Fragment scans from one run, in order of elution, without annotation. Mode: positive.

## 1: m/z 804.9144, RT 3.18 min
70.0302	63
84.0481	80
129.0756	104
166.0636	130
169.1120	122
209.0737	63
215.1206	111
226.1383	80
240.1183	74
245.1089	75
263.1250	999
264.1282	173
326.1623	65
389.1775	160
392.1745	68
437.1983	136
550.2873	74
588.3022	70
592.2949	87
633.3081	89
673.8422	66
804.9138	613

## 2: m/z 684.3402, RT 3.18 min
70.0300	68
120.0530	45
136.0501	34
155.0579	43
166.0641	128
169.1113	48
181.0763	107
197.1096	41
209.0738	71
217.1164	32
226.1382	91
229.1385	31
245.0798	85
255.0983	30
263.1247	999
264.1280	195
326.1608	53
328.1554	62
374.1602	36
392.1599	124
553.2719	33
684.3400	107

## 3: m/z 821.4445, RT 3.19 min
70.0302	79
155.0585	158
169.1117	614
197.1092	145
215.1214	951
216.1243	110
272.1472	390
310.2018	91
338.1254	466
360.1838	100
367.2253	122
385.2372	301
409.2020	560
410.2054	124
437.1982	999
438.2011	238
550.2853	379
551.2885	119
581.3652	229
582.3688	78
607.3087	276
608.3123	104

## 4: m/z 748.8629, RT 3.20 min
70.0301	54
166.0640	96
167.0606	50
185.0719	54
196.0411	207
209.0740	45
213.0695	62
217.1160	124
226.1383	108
245.1129	51
259.0599	103
263.1248	999
264.1280	168
277.0719	228
326.1609	47
392.1732	41
521.2037	44
588.3027	42
633.3403	55
714.3849	108
715.3889	46
748.8632	40

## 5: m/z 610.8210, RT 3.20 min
70.0303	167
120.0533	108
129.0758	93
136.0502	59
166.0641	146
169.1121	89
181.0763	65
183.1286	50
197.1091	85
209.0730	73
217.1160	585
218.1185	98
226.1380	277
245.1131	255
246.1167	49
261.1098	55
263.1248	999
264.1286	205
326.1608	144
389.2120	133
489.2336	68
588.3011	74

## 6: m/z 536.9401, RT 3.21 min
70.0301	186
84.0479	78
86.0640	67
120.0533	69
129.0762	115
136.0499	74
169.1116	175
183.1288	386
197.1090	105
211.1261	806
212.1288	87
215.1210	999
216.1240	105
217.1164	75
226.1381	110
229.1380	624
263.1246	462
264.1274	75
310.2013	109
324.2175	163
328.2129	111
425.2700	68

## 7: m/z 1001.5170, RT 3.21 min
70.0301	45
120.0531	43
155.0588	57
229.1373	43
230.0969	111
233.1118	40
244.1146	70
261.1083	46
263.1247	96
337.2145	166
341.1727	107
365.2099	238
366.2122	44
544.2780	108
594.3244	366
595.3243	139
596.3231	42
741.3958	69
744.4120	66
772.4073	154
773.4116	75
1001.5165	999

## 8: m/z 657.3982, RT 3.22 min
70.0301	25
126.0285	26
169.1118	30
171.1277	84
195.0933	31
197.1091	50
199.1251	140
263.1251	471
264.1283	77
296.1848	21
298.2004	21
360.1832	999
361.1863	237
362.1887	31
459.2550	43

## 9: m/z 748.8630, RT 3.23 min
70.0303	69
120.0532	62
166.0637	109
183.1282	68
185.0714	56
196.0409	189
209.0740	57
211.1261	63
217.1150	116
226.1387	107
244.1134	75
245.1118	56
259.0601	98
263.1246	999
264.1282	201
277.0721	201
341.1711	60
351.1920	134
379.1897	73
478.2603	63
714.3831	102
746.4500	66

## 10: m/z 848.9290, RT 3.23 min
120.0530	31
166.0640	30
244.1136	195
245.1154	44
263.1248	230
264.1283	35
326.1611	27
341.1724	999
342.1755	196
343.1788	29
474.2056	78
488.2467	59
530.7804	29
656.3522	25
673.3389	30
684.3476	143
685.3520	58
694.8519	26
825.9203	113
826.4210	96
826.9235	48
848.9174	62

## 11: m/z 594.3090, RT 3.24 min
70.0301	263
115.0588	275
150.0347	444
169.1116	194
181.0760	378
183.1286	216
209.0743	479
226.1013	769
226.1376	187
229.1380	206
249.1112	222
263.1245	999
278.1370	393
296.1484	322
323.1613	285
377.2110	185
406.2012	250
434.1967	489
436.2506	290
531.2542	183
544.2780	533
545.2819	185

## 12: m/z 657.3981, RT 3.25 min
70.0302	33
126.0282	29
169.1116	37
171.1274	92
195.0933	33
197.1091	50
199.1248	148
263.1249	526
264.1278	88
296.1844	22
298.2005	24
360.1830	999
361.1861	238
362.1887	29
459.2548	42

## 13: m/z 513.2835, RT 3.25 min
70.0300	111
72.0461	53
84.0116	40
120.0532	155
148.0360	44
171.1274	278
195.0933	73
199.1254	87
209.0735	56
217.1155	125
227.0861	68
245.0983	999
246.1015	126
342.1717	258
343.1753	59
358.2049	84
427.2640	139
455.2608	303
456.2640	87
472.2886	150
473.2895	41
486.2669	67

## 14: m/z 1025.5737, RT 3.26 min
245.0982	66
263.1250	30
341.1723	62
342.1714	114
355.1525	43
373.1640	56
455.2599	112
472.2876	33
486.2666	37
555.3308	37
583.3232	335
584.3248	112
653.4027	81
654.4042	38
682.3942	44
781.4637	404
782.4666	168
783.4683	42
827.4332	999
828.4362	433
829.4370	122
1025.5732	447

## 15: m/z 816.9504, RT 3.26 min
183.1280	182
211.1253	167
229.1371	119
230.0963	119
244.1138	139
263.1250	298
266.0996	225
284.1120	122
326.1973	207
351.1934	819
352.1979	184
360.1827	195
376.2153	227
379.1903	512
380.1936	113
447.1820	182
450.2665	273
478.2628	564
479.2640	183
514.2628	174
591.3492	119
816.9486	999

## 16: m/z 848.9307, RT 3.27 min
120.0536	41
147.0522	26
226.1014	32
229.1375	25
244.1138	220
245.1147	50
263.1250	150
323.1613	27
341.1722	999
342.1753	198
343.1788	29
474.2053	67
475.2079	24
488.2455	56
530.7814	30
531.2808	25
656.3522	27
673.3405	31
684.3469	142
685.3516	68
826.9120	26
827.4122	30

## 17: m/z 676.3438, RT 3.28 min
70.0302	71
104.0232	61
120.0533	81
166.0640	103
181.0765	56
201.0867	61
209.0739	55
213.1051	41
217.1163	87
226.1383	117
229.0839	57
245.1132	61
263.1249	999
264.1283	178
326.1607	57
375.1946	39
376.1609	152
377.1638	39
389.2119	47
488.2828	39
588.3031	38
676.3421	179

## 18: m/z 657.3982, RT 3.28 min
70.0301	43
116.0425	41
120.0530	22
126.0284	33
129.0758	22
136.0505	20
169.1119	38
171.1275	71
195.0936	34
197.1091	61
199.1250	133
217.1153	36
226.1377	48
227.0855	49
263.1250	470
264.1282	86
296.1849	23
298.1999	23
360.1830	999
361.1864	230
362.1899	28
459.2545	43

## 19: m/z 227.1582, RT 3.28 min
69.0337	33
72.0097	86
84.0478	59
85.0071	35
86.0641	764
87.0673	33
98.0659	150
112.0833	41
113.0056	128
114.0116	49
114.0628	369
126.0648	50
135.0662	33
154.1353	999
155.1376	58
181.0554	51
182.0630	620
182.1334	205
183.0691	106
199.1615	114
225.1219	224
227.1573	143

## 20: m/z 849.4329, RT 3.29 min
120.0530	38
147.0521	32
226.1013	40
244.1137	218
245.1143	41
263.1248	175
323.1608	26
341.1723	999
342.1746	149
343.1782	33
360.1837	66
434.1969	31
474.2068	67
488.2454	55
530.7806	41
531.2808	25
656.3513	26
673.3395	27
676.3419	31
676.8458	32
684.3474	139
685.3496	52

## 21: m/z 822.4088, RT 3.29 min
70.0303	84
120.0533	71
129.0760	79
136.0497	63
166.0641	130
169.1117	60
183.1284	66
209.0745	64
211.1258	69
217.1151	73
226.1380	131
263.1248	999
264.1275	137
284.1109	92
286.1267	58
326.1604	92
360.1832	72
376.2142	91
447.1825	65
588.3027	59
714.3855	69
822.4052	110

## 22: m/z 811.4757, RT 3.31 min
155.0583	49
169.1119	46
197.1092	46
226.1384	44
254.1354	124
263.1251	190
264.1285	30
308.1862	36
325.2134	132
353.2097	216
354.2128	42
360.1833	999
361.1866	224
362.1888	30
407.2592	35
424.2863	140
425.2898	36
452.2817	194
453.2856	53
459.2554	42
549.3380	32
811.4753	77

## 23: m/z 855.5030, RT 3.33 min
169.1118	34
197.1094	69
199.0889	40
263.1251	195
264.1283	30
296.1852	77
298.1644	198
299.1674	30
360.1833	999
361.1865	223
362.1891	31
369.2421	65
395.2586	48
397.2381	361
398.2411	85
459.2558	51
468.3140	73
478.2989	62
496.3099	344
497.3131	100
593.3657	30
855.5021	156

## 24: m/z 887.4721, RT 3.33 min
155.0583	40
183.1286	58
211.1262	47
233.1120	60
252.1197	52
261.1089	73
337.2142	278
338.2173	53
365.2104	400
366.2134	81
408.1859	39
480.2781	482
481.2812	128
505.2421	35
512.2843	37
562.2644	39
627.3508	93
628.3542	33
744.4117	58
772.4059	127
773.4093	62
887.4714	999

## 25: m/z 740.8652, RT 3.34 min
70.0300	69
166.0640	92
185.0721	76
209.0740	45
217.1159	196
226.1384	136
233.0792	133
245.1132	101
261.0759	70
263.1250	999
264.1281	183
326.1609	47
351.1938	105
374.1636	45
379.1902	61
478.2621	57
588.3032	46
610.8205	98
611.3222	76
633.3403	48
714.3848	138
715.3879	58

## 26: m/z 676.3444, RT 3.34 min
70.0301	87
120.0531	160
166.0638	116
189.0668	400
205.0790	79
217.1160	96
226.1384	138
263.1248	999
264.1282	185
273.1465	139
318.1709	79
347.1986	136
375.1948	305
376.1622	154
376.1939	70
386.2365	93
443.2601	74
460.2874	397
461.2908	132
488.2828	363
489.2859	122
676.3506	112

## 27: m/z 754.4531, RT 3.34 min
169.1117	96
195.0932	24
197.1093	234
198.1125	29
263.1252	259
264.1284	39
296.1851	345
297.1884	67
360.1833	999
361.1864	232
362.1891	29
367.2623	59
393.2426	37
395.2585	129
396.2620	31
459.2558	40
492.3155	51
754.4530	122

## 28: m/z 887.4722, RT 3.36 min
155.0584	46
183.1289	67
211.1262	55
233.1124	60
252.1202	60
261.1093	83
337.2141	300
338.2173	58
365.2106	428
366.2133	86
383.2217	39
408.1857	45
480.2784	510
481.2814	136
505.2412	39
512.2839	38
562.2649	41
627.3506	98
744.4120	55
772.4063	131
773.4108	58
887.4717	999

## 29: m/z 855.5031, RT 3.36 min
169.1120	35
197.1090	71
199.0892	39
263.1252	193
264.1287	31
296.1852	72
298.1645	180
299.1671	29
341.1721	27
360.1832	999
361.1864	223
362.1893	31
369.2416	60
395.2585	43
397.2379	362
398.2417	78
459.2549	54
468.3131	67
478.2986	65
496.3098	348
497.3127	101
855.5020	146

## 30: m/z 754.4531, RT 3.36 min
70.0301	25
169.1119	95
195.0936	22
197.1093	239
198.1118	29
229.1382	28
263.1250	260
264.1282	46
296.1848	340
297.1884	62
360.1832	999
361.1862	211
362.1888	31
367.2626	60
393.2426	38
395.2586	124
396.2610	35
459.2551	39
492.3145	43
754.4531	117

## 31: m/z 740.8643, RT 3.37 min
70.0299	63
166.0633	96
167.0610	41
181.0759	40
209.0735	49
217.1161	186
226.1384	147
229.1381	72
233.0792	71
245.1135	76
259.0603	41
263.1249	999
264.1278	166
326.1606	48
341.1720	48
351.1937	101
379.1895	53
475.1976	41
478.2618	63
552.3740	48
714.3849	137
715.3875	57

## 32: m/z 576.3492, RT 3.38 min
70.0301	140
86.0642	324
155.0582	134
183.1286	295
211.1262	230
231.1537	527
331.1826	95
342.1939	162
356.1912	126
390.7223	422
391.2239	206
404.7201	999
405.2216	566
405.7228	153
410.2445	131
447.2662	294
447.7674	201
461.2653	406
461.7661	195
462.2685	95
517.8075	128
574.3571	534

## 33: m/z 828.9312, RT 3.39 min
115.0584	40
209.0742	44
226.1019	150
244.1138	228
245.1156	49
323.1611	64
341.1724	999
342.1755	196
395.2220	63
406.2021	71
434.1985	198
435.2010	48
436.2506	67
488.2471	56
526.2676	109
531.2548	80
616.3450	64
644.3409	114
645.3445	106
673.3395	239
674.3420	97
675.3431	35

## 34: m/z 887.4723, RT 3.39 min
155.0582	66
183.1285	92
211.1263	74
217.1158	63
229.1380	124
233.1120	72
245.1127	82
252.1194	69
261.1093	94
263.1251	65
337.2139	343
338.2171	65
365.2105	481
366.2130	95
383.2215	397
384.2248	76
480.2783	563
481.2812	152
627.3509	246
628.3539	81
772.4061	132
887.4715	999

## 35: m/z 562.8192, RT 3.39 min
70.0304	107
72.0462	58
120.0533	120
171.1275	460
195.0937	59
199.0889	117
199.1249	448
200.1280	64
217.1162	104
227.0860	174
245.0985	999
246.1017	138
342.1721	273
343.1755	66
344.1731	185
358.2047	84
427.2646	119
455.2609	293
456.2644	97
472.2884	151
486.2670	94
555.3289	104

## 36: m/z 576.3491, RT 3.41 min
70.0301	151
86.0640	342
155.0584	139
183.1286	313
211.1261	219
231.1540	488
331.1823	94
342.1943	148
356.1911	129
390.7225	404
391.2246	214
404.7202	999
405.2216	537
405.7227	150
410.2455	113
447.2665	289
447.7686	173
461.2654	350
461.7668	188
517.8079	107
518.3083	89
574.3571	289

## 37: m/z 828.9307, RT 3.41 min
115.0585	44
209.0737	43
226.1020	159
244.1139	237
245.1156	50
323.1608	61
341.1725	999
342.1751	190
395.2221	65
406.2021	72
434.1982	198
435.2009	51
436.2498	74
488.2465	60
526.2675	112
531.2540	84
616.3450	64
644.3409	121
645.3440	103
673.3390	233
674.3423	96
675.3427	36

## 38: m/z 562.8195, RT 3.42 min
70.0301	126
120.0535	125
171.1274	394
195.0935	63
199.0891	84
199.1250	415
200.1281	65
209.0744	53
217.1156	107
227.0852	152
245.0984	999
246.1026	123
342.1723	273
343.1737	69
344.1739	139
358.2032	75
427.2654	102
455.2605	267
456.2659	95
472.2885	113
486.2677	77
555.3289	97

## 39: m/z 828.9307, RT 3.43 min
115.0584	51
198.1051	37
209.0741	46
226.1018	159
244.1139	250
245.1154	46
323.1613	68
341.1725	999
342.1755	196
395.2219	66
406.2026	72
434.1982	205
435.2019	50
436.2499	72
488.2459	53
526.2676	117
531.2544	83
616.3464	66
644.3412	108
645.3437	106
673.3393	229
674.3421	100

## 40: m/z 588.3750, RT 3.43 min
70.0301	146
86.0641	227
120.0534	246
183.1287	619
184.1318	73
199.1612	134
211.1261	644
212.1290	88
217.1160	680
218.1192	99
227.1584	75
231.1533	181
245.1129	999
246.1163	183
324.2170	195
342.2287	75
358.2039	481
359.2072	140
441.3014	151
443.2964	124
471.2922	185
588.3743	240

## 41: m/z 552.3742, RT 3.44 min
70.0299	167
86.0643	80
115.0584	33
120.0535	50
126.0285	35
169.1102	35
181.0772	50
183.1285	399
184.1318	54
197.1082	37
209.0744	48
211.1258	509
212.1283	82
226.1026	50
229.1379	999
230.1419	148
244.1136	98
306.2068	39
324.2168	87
341.1710	47
342.2292	41
552.3724	76

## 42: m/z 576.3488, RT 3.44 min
70.0306	347
86.0641	623
120.0533	268
155.0583	198
183.1294	508
211.1264	383
217.1159	223
229.1374	813
231.1532	549
263.1243	443
342.1930	187
360.1832	343
390.7230	551
391.2244	253
404.7195	999
405.2222	641
405.7249	185
447.2655	255
447.7676	262
461.2640	350
574.3203	184
574.3546	249

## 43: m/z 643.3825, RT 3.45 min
70.0303	234
120.0535	198
127.0597	302
155.0581	693
169.1117	205
183.1287	613
197.1094	146
211.1259	517
217.1155	177
226.1381	174
245.0990	999
246.1017	167
254.1355	379
263.1247	556
284.1268	125
325.2134	260
342.1720	216
342.2290	534
353.2095	240
360.1830	542
455.2608	196
583.3239	239

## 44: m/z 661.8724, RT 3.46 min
70.0302	49
86.0644	35
148.0364	39
197.1097	38
245.0978	999
246.1011	127
296.1845	38
297.1750	42
298.1646	92
342.1723	82
355.1529	49
360.1837	41
397.2376	171
398.2421	40
455.2605	94
468.3142	33
472.2869	35
496.3099	190
497.3124	54
583.3229	199
584.3258	76
593.3654	35

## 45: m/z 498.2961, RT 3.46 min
70.0300	167
86.0643	223
101.0407	159
116.0425	879
120.0530	571
171.1273	995
195.0934	258
197.1090	214
199.1248	999
217.1164	288
226.1013	320
227.0861	381
245.1130	404
342.1720	893
343.1744	224
358.2044	180
395.2566	146
427.2644	390
428.2700	143
455.2601	612
456.2635	180
472.2862	205

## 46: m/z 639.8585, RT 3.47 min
70.0298	101
120.0524	116
127.0597	80
155.0584	238
169.1115	119
183.1284	121
211.1259	124
226.1383	108
229.1387	109
245.0981	999
246.1010	123
254.1356	252
263.1254	104
325.2129	196
342.1745	121
342.2290	200
353.2097	243
424.2866	150
452.2833	191
455.2593	135
583.3240	256
584.3237	93

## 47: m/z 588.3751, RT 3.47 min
70.0302	96
86.0640	71
120.0530	43
126.0279	21
183.1288	362
184.1322	45
211.1259	508
212.1291	63
217.1158	47
245.1131	65
263.1249	999
264.1279	173
295.1314	26
306.2063	41
324.2175	103
325.2201	20
358.2036	26
376.2151	62
421.2748	20
473.2723	36
586.3583	120
588.3699	24

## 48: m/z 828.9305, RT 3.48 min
115.0583	50
209.0737	50
226.1018	167
244.1138	254
245.1148	46
323.1605	69
341.1725	999
342.1752	196
395.2220	75
406.2023	70
434.1983	209
435.2017	46
436.2504	71
488.2465	53
526.2670	120
527.2700	36
531.2536	87
616.3450	62
644.3410	106
645.3438	101
673.3394	236
674.3420	95

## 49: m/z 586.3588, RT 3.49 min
70.0301	105
86.0641	72
120.0529	36
126.0278	26
155.0589	21
166.0647	21
183.1287	358
184.1317	53
197.1093	23
211.1260	513
212.1294	70
217.1152	31
245.1131	25
263.1249	999
264.1282	177
306.2071	44
324.2176	104
325.2185	24
376.2153	56
421.2745	21
473.2722	33
586.3589	107

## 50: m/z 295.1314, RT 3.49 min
85.0066	25
91.0229	31
103.0244	87
113.0061	122
120.0534	999
121.0569	82
130.0389	131
131.0464	54
148.0510	28
205.0822	31
222.1105	178
223.1134	26
267.1353	23

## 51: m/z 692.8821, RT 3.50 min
86.0644	213
120.0536	193
166.0312	960
171.1277	496
199.0882	136
199.1250	999
200.1277	134
227.0871	273
229.1379	240
245.1019	249
263.1251	383
279.1243	532
298.2000	179
342.1727	232
360.1828	379
361.1814	144
455.2573	284
505.2303	737
506.2331	194
583.3226	617
584.3257	255
690.3824	308

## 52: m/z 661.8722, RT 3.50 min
70.0302	207
86.0645	162
110.0427	88
120.0528	133
183.1282	211
189.0670	161
197.1102	101
211.1255	166
229.1375	999
230.1409	157
244.1139	92
245.0981	829
246.1018	88
263.1247	291
298.1646	95
342.1723	111
360.1831	419
361.1853	131
397.2380	139
455.2609	97
496.3106	161
583.3214	120

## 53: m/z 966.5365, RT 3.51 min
169.1117	22
263.1250	129
360.1833	999
361.1864	221
362.1889	27
381.2061	47
409.2022	147
410.2054	31
459.2558	38
480.2787	48
508.2741	214
509.2773	55
607.3449	96
608.3480	33

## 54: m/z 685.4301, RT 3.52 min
70.0301	99
86.0640	152
183.1288	776
184.1320	97
185.1443	167
211.1261	999
212.1295	140
217.1160	350
231.1540	412
245.1132	611
246.1164	97
324.2177	425
325.2207	95
342.1721	246
427.2646	89
441.3021	622
442.3051	184
455.2610	282
456.2639	81
510.8000	94
568.3481	152
685.4299	308

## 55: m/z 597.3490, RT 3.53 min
70.0303	356
86.0640	466
101.0409	240
116.0427	812
120.0531	329
197.1097	241
226.1024	526
227.0864	741
242.1348	254
245.0998	429
297.1759	323
298.1654	516
342.1718	777
360.1836	331
397.2376	901
427.2646	224
455.2607	635
496.3098	999
497.3137	395
583.3234	561
584.3251	253
593.3649	284

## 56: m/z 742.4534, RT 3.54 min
127.0601	185
155.0582	497
183.1288	776
211.1262	999
212.1293	123
217.1159	132
231.1541	335
245.1130	144
284.1268	264
302.1385	247
324.2180	439
370.2050	123
371.2012	167
399.1961	302
441.3020	899
442.3055	250
484.2886	277
512.2840	313
597.3759	190
625.3710	355
626.3743	153
742.4524	456

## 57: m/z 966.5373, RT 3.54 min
169.1118	21
263.1251	130
360.1834	999
361.1866	217
362.1890	27
381.2062	48
409.2025	151
410.2056	31
459.2566	35
480.2786	50
508.2743	209
509.2772	54
607.3450	90
608.3481	31

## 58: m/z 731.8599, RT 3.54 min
70.0304	68
120.0529	26
166.0640	102
181.0768	29
209.0738	49
217.1161	140
226.1384	202
245.1128	39
263.1250	999
264.1283	174
326.1611	48
340.1232	96
374.1635	31
389.2120	39
392.1744	35
459.2014	42
487.1974	39
489.2326	31
585.3391	43
588.3022	33
714.3842	165
715.3877	70

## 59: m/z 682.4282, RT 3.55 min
86.0642	430
183.1289	620
185.1445	720
211.1258	974
213.1418	369
217.1162	200
229.1378	471
231.1538	999
245.1136	435
324.2180	479
342.1725	228
404.7209	231
441.3021	978
455.2596	325
461.2651	293
462.2715	211
510.8004	668
511.3020	447
567.3441	420
567.8457	330
568.3478	301
623.8873	214

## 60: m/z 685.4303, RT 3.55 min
70.0299	228
86.0642	547
183.1288	900
185.1445	716
211.1262	999
212.1287	148
213.1415	293
217.1162	302
229.1379	147
231.1539	753
245.1131	484
324.2176	380
342.1720	199
404.7206	190
441.3017	545
442.3055	148
455.2611	176
461.2648	169
510.8006	360
511.3015	265
567.3436	155
685.4304	204

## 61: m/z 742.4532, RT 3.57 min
127.0599	211
155.0581	502
169.1119	228
183.1287	842
189.0672	377
211.1261	999
217.1166	177
229.1381	219
231.1536	361
245.1121	160
284.1264	228
302.1378	247
324.2183	469
371.2017	151
399.1957	280
441.3022	857
442.3049	228
484.2882	264
512.2836	306
597.3747	192
625.3718	297
742.4525	385

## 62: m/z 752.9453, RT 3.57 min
183.1290	20
195.0934	21
197.1087	22
211.1262	37
263.1251	291
264.1283	52
308.1854	20
360.1835	999
361.1865	249
362.1893	31
429.2654	22
459.2554	32
638.3524	39
751.4384	55

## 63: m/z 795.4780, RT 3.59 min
86.0640	248
183.1283	256
199.0887	201
209.0737	176
211.1257	324
231.1537	607
280.1523	387
308.1493	187
324.2180	176
326.1607	296
393.2419	299
421.2384	211
439.2504	268
441.3022	400
478.2625	203
496.2725	169
566.3172	200
680.3929	259
680.8964	203
736.9374	190
737.4386	180
795.4775	999

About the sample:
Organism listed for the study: Skin microbe isolates
Acquired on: impact HD
Medium: TSB
Extract: SPE HLB, 100% MeOH elution
Setting: human skin isolate
Material: culture extract of skin isolate
Title: Human Skin Microbiome Isolates
